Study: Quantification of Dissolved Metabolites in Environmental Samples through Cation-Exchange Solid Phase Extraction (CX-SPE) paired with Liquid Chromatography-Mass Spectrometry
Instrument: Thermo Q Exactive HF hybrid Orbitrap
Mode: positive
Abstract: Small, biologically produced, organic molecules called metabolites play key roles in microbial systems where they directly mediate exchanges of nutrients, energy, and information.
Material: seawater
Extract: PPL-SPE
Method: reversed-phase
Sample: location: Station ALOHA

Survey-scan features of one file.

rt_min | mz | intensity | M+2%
5.51 | 195.138 | 7.7e4 | -
5.51 | 105.034 | 9.2e4 | -
5.52 | 136.022 | 1.4e5 | -
5.53 | 155.107 | 1.6e5 | -
5.54 | 167.576 | 1.1e5 | -
5.56 | 188.564 | 4.3e5 | -
5.58 | 143.107 | 6.5e4 | -
5.58 | 188.563 | 4.5e5 | -
5.59 | 232.154 | 1.3e5 | -
5.59 | 258.149 | 1.2e5 | -
5.60 | 222.541 | 6.4e4 | -
5.60 | 440.182 | 7.5e4 | -
5.61 | 296.141 | 6.5e4 | -
5.62 | 339.158 | 6.6e4 | -
5.64 | 293.196 | 3.4e5 | -
5.64 | 310.223 | 2.0e5 | -
5.64 | 443.075 | 1.6e5 | -
5.64 | 158.190 | 1.0e5 | -
5.65 | 315.178 | 3.4e5 | -
5.65 | 111.021 | 3.3e5 | -
5.65 | 338.254 | 1.2e5 | -
5.68 | 177.091 | 6.6e4 | -
5.68 | 612.337 | 2.2e5 | 32
5.71 | 281.004 | 4.3e5 | -
5.71 | 205.144 | 1.2e5 | -
5.71 | 211.133 | 1.2e5 | -
5.71 | 221.519 | 6.9e4 | -
5.71 | 351.180 | 6.7e4 | -
5.71 | 274.201 | 6.6e4 | -
5.72 | 188.564 | 4.6e5 | -
5.72 | 453.344 | 4.1e5 | -
5.72 | 498.402 | 1.0e5 | -
5.72 | 222.170 | 7.3e4 | -
5.72 | 227.175 | 6.8e4 | -
5.74 | 312.254 | 1.7e5 | -
5.76 | 188.563 | 4.3e5 | -
5.77 | 346.175 | 8.7e4 | -
5.77 | 322.186 | 6.5e4 | -
5.78 | 151.112 | 9.7e4 | -
5.78 | 109.065 | 1.2e5 | -
